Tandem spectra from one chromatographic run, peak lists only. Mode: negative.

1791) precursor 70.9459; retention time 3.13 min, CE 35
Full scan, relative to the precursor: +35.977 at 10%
60.8549	31
67.6945	24
70.9456	100

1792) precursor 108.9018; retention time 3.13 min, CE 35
51.5240	19
53.3079	19
55.8426	21
62.0861	19
62.1868	17
62.3730	22
86.4167	19
108.9016	100

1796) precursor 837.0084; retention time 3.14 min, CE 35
70.9457	100
72.9428	54
87.9722	79
89.9694	38
123.9489	46
125.9459	49
140.9753	92
142.9725	85
193.9788	50
195.9757	48
248.9784	31
301.9824	27
354.9864	29
355.9839	28
356.9827	28
407.9883	33
409.9853	41
427.6537	27
436.4863	30
462.9900	54
463.6529	34
481.3224	32

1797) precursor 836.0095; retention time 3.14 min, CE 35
70.9457	88
72.9428	47
87.9723	68
89.9692	47
123.9491	46
125.9456	25
140.9755	100
142.9723	60
193.9785	49
195.9757	41
248.9789	22
301.9815	25
354.9858	35
355.9834	24
407.9887	23
409.9866	22
426.9870	22
443.9891	27
460.9929	45
462.3230	28
462.9890	42
479.9891	24

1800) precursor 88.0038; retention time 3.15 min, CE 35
51.1324	74
52.3406	61
53.0795	56
56.1315	57
57.3672	73
61.5894	66
61.6424	60
63.8551	61
65.1465	64
65.6708	61
77.3199	68
78.1282	55
88.0035	100

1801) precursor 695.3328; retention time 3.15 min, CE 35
70.9457	63
72.9427	39
87.9722	68
89.9693	42
123.9489	37
125.9458	44
140.9754	100
142.9724	94
144.9693	31
193.9788	59
195.9755	63
197.9728	39
248.9787	32
301.9822	37
303.9789	27
409.9846	23
436.4866	22
462.9889	34
463.9877	22
464.9855	30
489.4909	30
490.4899	24

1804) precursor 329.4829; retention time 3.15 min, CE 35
70.9457	100
72.9428	79
74.9397	9
75.9237	7
87.9723	67
89.9693	50
108.9192	8
123.9488	26
125.9457	34
127.9429	7
140.9694	7
140.9751	34
142.9727	43
167.8837	7
168.9595	6
195.9760	10
220.1466	12
221.1541	26
234.8388	7
236.1050	27
297.8287	8

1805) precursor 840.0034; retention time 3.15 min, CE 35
70.9457	87
72.9427	76
87.9722	77
89.9691	51
123.9487	32
125.9459	58
127.9428	26
140.9754	71
142.9725	100
144.9693	38
195.9754	38
197.9725	36
248.9791	27
250.9758	24
303.9791	35
356.9827	34
409.9857	27
446.6533	26
464.9859	61
465.9855	25
481.9886	37
482.6536	26

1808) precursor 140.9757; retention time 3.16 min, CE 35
50.3222	9
53.5239	9
55.8211	10
59.0134	14
60.4902	10
63.6730	10
70.9457	100
73.4564	10
78.2884	10
88.1474	10
97.7492	9
126.0441	11
135.2580	10

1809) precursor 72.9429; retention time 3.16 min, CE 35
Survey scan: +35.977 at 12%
50.3197	17
50.8000	17
54.8222	19
57.1801	19
61.3159	18
63.4666	17
72.9428	100

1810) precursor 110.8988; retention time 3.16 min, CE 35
50.2509	8
50.6672	7
62.3904	8
71.1155	7
75.0084	100
88.2025	7
110.8984	20

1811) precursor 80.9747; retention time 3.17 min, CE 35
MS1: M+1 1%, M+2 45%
53.0604	92
54.8130	93
57.5324	93
59.3442	94
62.6637	85
63.1609	83
76.8584	100

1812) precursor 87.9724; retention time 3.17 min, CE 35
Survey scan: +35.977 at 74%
63.1684	86
76.3261	100

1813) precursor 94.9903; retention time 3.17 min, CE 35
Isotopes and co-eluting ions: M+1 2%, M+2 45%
59.0134	100
65.9841	27
69.4101	26
71.9795	28
80.1171	24
92.7034	27

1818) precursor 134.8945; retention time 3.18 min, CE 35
92.0249	15
99.9255	57
109.9554	9
126.9149	10
134.8942	100

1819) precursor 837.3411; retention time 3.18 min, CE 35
70.9457	98
72.9427	55
87.9723	73
89.9693	50
123.9489	38
125.9460	48
140.9754	100
142.9724	81
193.9789	36
195.9757	44
301.9825	23
354.9847	35
355.9842	27
356.9821	31
407.9888	24
408.9879	28
409.9857	48
427.6544	23
445.3192	31
462.9882	52
463.6539	34
481.3226	25

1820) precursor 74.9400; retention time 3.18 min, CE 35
53.1385	75
56.8204	83
59.7282	87
60.1959	73
60.2455	71
66.5405	80
74.9396	100

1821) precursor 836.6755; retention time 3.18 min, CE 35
70.9457	100
72.9428	47
87.9723	80
89.9693	53
123.9488	49
125.9460	47
140.9754	91
142.9724	78
193.9786	45
195.9756	68
197.9724	28
354.9862	36
355.9840	29
356.9822	36
407.9897	30
408.9861	33
409.9864	48
436.4868	26
445.3218	39
445.9870	34
462.3227	26
462.9885	61

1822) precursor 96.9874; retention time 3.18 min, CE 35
51.4949	70
59.0134	100
79.9238	85
88.1736	65
90.1214	66

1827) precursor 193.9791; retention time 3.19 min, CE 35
70.9457	100
87.9723	20
120.9509	3
158.0815	8

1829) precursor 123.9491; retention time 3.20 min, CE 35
65.8895	25
67.9945	23
88.0035	100
97.9392	23

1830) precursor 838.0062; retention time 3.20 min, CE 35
70.9457	93
72.9428	66
87.9722	80
89.9693	53
123.9489	43
125.9460	51
140.9754	100
142.9725	92
144.9696	37
193.9788	32
195.9755	56
197.9727	26
301.9822	29
303.9796	25
355.9841	34
356.9832	32
409.9854	41
436.4867	27
462.9881	47
463.9869	25
464.9848	34
480.6566	30

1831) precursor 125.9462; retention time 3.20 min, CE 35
61.5672	58
66.5037	55
66.5499	68
76.4468	53
80.4460	60
83.9350	54
88.2990	53
89.0239	100
105.3828	59

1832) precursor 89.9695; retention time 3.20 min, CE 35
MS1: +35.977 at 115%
56.6029	90
68.7313	94
69.7233	96
72.9127	90
78.6220	89
83.6614	100

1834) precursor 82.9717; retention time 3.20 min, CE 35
66.9588	100
68.0013	90
80.9927	59

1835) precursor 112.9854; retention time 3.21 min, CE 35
68.9954	100
75.0082	3
105.8694	1
112.9852	1

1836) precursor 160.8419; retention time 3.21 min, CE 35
54.0400	7
116.1536	7
128.0406	7
134.9774	8
160.8416	100

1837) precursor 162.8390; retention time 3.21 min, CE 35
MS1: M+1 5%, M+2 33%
118.0071	16
118.9919	47
119.0494	17
144.8231	15
162.8383	100

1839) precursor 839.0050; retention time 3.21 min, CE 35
70.9457	88
72.9427	66
87.9722	64
89.9694	54
123.9488	45
125.9460	56
140.9755	71
142.9724	100
144.9697	35
193.9784	29
195.9757	41
197.9731	33
301.9816	29
358.9799	24
408.9872	27
409.9845	37
411.9830	26
445.3215	33
446.6523	34
462.9890	28
463.9879	24
464.9853	35

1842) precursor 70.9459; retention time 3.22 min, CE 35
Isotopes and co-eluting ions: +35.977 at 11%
51.6136	14
52.2827	15
70.9457	100

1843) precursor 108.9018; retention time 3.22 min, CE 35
52.6340	14
65.8012	13
67.9861	13
74.2375	17
90.2608	13
94.5917	13
97.0676	13
98.7917	13
108.9015	100

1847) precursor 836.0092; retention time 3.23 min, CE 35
70.9457	100
72.9427	40
87.9723	73
89.9693	43
123.9487	50
125.9459	38
140.9755	81
142.9725	55
193.9787	43
195.9759	48
303.9796	27
354.9853	38
355.9848	28
407.9895	36
409.9861	33
434.4894	35
436.4869	26
444.6521	35
445.3200	33
462.9891	44
479.9915	31
480.6559	26

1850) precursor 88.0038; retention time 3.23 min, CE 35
50.5894	63
52.9664	65
57.1693	66
61.2508	78
64.6113	63
65.4653	82
76.1001	67
88.0036	100

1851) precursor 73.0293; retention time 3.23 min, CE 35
51.2243	99
52.5959	82
54.2903	84
57.7430	97
63.2771	80
63.5633	86
67.3473	100
68.5979	81

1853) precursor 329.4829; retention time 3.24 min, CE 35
62.0220	6
62.0722	6
70.9457	100
72.9428	65
74.9397	8
87.9723	58
89.9693	50
106.9220	7
113.9306	6
123.9487	30
125.9458	38
127.9429	8
140.9752	38
142.9725	46
144.9692	15
163.8025	6
189.9889	7
195.9761	8
220.1465	8
221.1541	25
234.0720	7
236.1053	26

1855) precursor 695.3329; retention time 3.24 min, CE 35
70.9457	69
72.9428	42
87.9722	64
89.9693	36
123.9490	41
125.9459	42
140.9753	73
142.9725	100
144.9695	30
193.9787	37
195.9755	61
197.9727	38
248.9792	33
250.9761	23
301.9825	29
356.9828	23
436.4866	18
462.9890	29
463.9875	22
464.9860	25
489.4898	26
491.4872	17

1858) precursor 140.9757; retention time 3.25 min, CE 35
50.8323	11
52.3456	10
56.8936	12
57.8440	12
60.6362	11
61.1169	12
63.2241	12
70.9457	100
96.6614	11
123.5980	12

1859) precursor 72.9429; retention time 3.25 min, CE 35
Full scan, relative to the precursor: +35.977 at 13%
52.4796	19
52.4889	16
53.8777	17
54.6665	16
59.5815	16
60.8987	17
61.7715	16
72.9428	100

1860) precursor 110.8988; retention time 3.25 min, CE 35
72.9925	9
75.0084	100
110.8985	35

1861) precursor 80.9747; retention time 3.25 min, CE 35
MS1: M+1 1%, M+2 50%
50.6437	95
78.9871	100

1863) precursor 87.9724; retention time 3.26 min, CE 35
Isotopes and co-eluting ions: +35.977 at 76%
55.0595	100
60.2084	99
61.3505	72
63.7717	77
74.4895	87

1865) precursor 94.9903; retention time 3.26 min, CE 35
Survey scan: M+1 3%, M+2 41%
53.4508	30
56.4792	29
58.7731	30
59.0133	100
64.3033	32
67.1382	32
67.7992	32
80.5557	30
83.4195	29

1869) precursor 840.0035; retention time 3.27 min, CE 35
70.9457	80
72.9427	83
87.9723	73
89.9693	53
123.9487	32
125.9458	57
140.9755	87
142.9724	100
144.9694	49
195.9753	52
197.9725	44
301.9824	27
303.9799	27
355.9842	32
356.9817	41
409.9854	42
410.9842	40
411.9826	40
438.4834	28
462.9890	32
464.9855	64
482.6549	28

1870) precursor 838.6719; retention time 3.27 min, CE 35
70.9457	96
72.9428	67
87.9723	73
89.9693	63
123.9487	33
125.9458	44
140.9754	89
142.9725	100
193.9785	35
195.9756	61
197.9725	30
301.9823	27
356.9814	39
409.9854	53
462.9894	35
463.6551	33
463.9883	28
464.9848	41
481.3230	35
481.9886	29
483.3187	27
500.3218	26

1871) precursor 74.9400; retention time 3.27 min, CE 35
51.4607	99
52.9696	100
53.8516	89
53.9325	88
55.7715	96

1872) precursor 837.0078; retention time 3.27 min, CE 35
70.9457	95
72.9428	58
87.9723	77
89.9694	35
123.9488	48
125.9460	46
140.9754	100
142.9724	82
193.9787	43
195.9757	53
197.9725	26
301.9822	26
354.9851	28
355.9835	34
356.9824	29
407.9882	28
409.9851	54
427.6524	31
444.6569	24
462.9888	40
480.6572	29
481.3213	26

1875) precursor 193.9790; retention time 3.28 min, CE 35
59.0852	3
70.9457	100
76.9639	3
87.9722	23
102.9950	2
129.0620	3
158.0817	8

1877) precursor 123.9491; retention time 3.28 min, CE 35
56.8158	18
65.2874	18
88.0036	100
122.1885	16

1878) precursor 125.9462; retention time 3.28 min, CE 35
50.6505	15
55.7411	14
57.3564	21
62.4417	17
66.7392	16
75.3516	19
88.0034	21
89.0240	100
106.1961	17

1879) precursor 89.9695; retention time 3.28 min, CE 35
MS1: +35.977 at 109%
50.1478	91
50.7533	100
51.4761	100
53.4821	96
57.4311	87
71.0720	96
82.0061	88
84.1898	86

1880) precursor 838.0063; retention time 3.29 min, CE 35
70.9457	96
72.9427	62
87.9722	69
89.9693	51
123.9489	43
125.9459	36
140.9753	90
142.9724	100
144.9691	23
193.9785	29
195.9755	48
197.9726	21
354.9859	29
355.9842	25
356.9827	36
357.9811	20
409.9857	57
436.4876	29
445.3214	30
445.9874	28
462.9884	49
481.9886	24

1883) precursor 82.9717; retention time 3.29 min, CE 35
66.9587	100
68.0011	77

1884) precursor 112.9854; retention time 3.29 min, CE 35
68.9954	100
75.0082	3
112.9850	2

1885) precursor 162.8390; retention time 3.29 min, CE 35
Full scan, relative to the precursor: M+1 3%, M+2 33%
50.9338	8
85.0803	8
118.9920	29
119.0494	13
162.8381	100

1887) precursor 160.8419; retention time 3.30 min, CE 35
89.9610	8
99.0080	12
153.1664	8
160.8415	100

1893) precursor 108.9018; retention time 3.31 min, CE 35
73.9734	11
75.0301	11
104.0025	10
108.9016	100

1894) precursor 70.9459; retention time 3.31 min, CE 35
62.0842	17
70.9457	100

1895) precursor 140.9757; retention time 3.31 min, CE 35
59.0134	62
61.0645	18
70.9457	100
124.0243	21

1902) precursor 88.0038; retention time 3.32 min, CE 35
50.4369	39
57.6023	31
67.2641	32
77.4924	35
88.0036	100

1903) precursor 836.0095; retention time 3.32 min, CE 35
70.9457	100
72.9426	28
87.9721	69
89.9690	25
123.9487	32
125.9459	27
140.9756	88
142.9720	40
193.9785	27
195.9754	26
248.9783	25
301.9822	42
355.9833	31
407.9888	42
409.9869	29
443.9894	29
445.3213	32
460.9919	23
461.9897	44
462.9874	30
480.6574	28
481.3226	24

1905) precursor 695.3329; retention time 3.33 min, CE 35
70.9455	54
72.9425	39
87.9722	64
89.9691	28
123.9487	47
125.9457	39
140.9755	100
142.9725	77
144.9690	23
193.9784	38
195.9757	54
197.9730	24
246.9816	20
301.9820	22
355.9837	20
409.9863	18
462.9889	30
464.9867	23
490.4886	24
491.4880	19
517.9913	22
590.3410	18

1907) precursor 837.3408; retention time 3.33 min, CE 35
70.9455	81
72.9426	64
87.9720	72
89.9690	43
123.9485	31
125.9456	75
140.9754	100
142.9723	88
144.9694	32
149.9762	32
150.0004	32
195.9753	32
354.9856	31
356.9821	32
409.9849	41
426.9877	33
427.6529	39
445.3198	34
461.9924	33
462.9906	45
481.3214	32
481.9889	40

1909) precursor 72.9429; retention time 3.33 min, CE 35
52.4176	41
57.7588	40
59.4372	45
60.1249	42
61.8619	50
62.0827	43
62.7610	52
72.9428	100

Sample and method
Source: Vibrio cholerae
Acquired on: Thermo Fusion Orbitrap
Sample: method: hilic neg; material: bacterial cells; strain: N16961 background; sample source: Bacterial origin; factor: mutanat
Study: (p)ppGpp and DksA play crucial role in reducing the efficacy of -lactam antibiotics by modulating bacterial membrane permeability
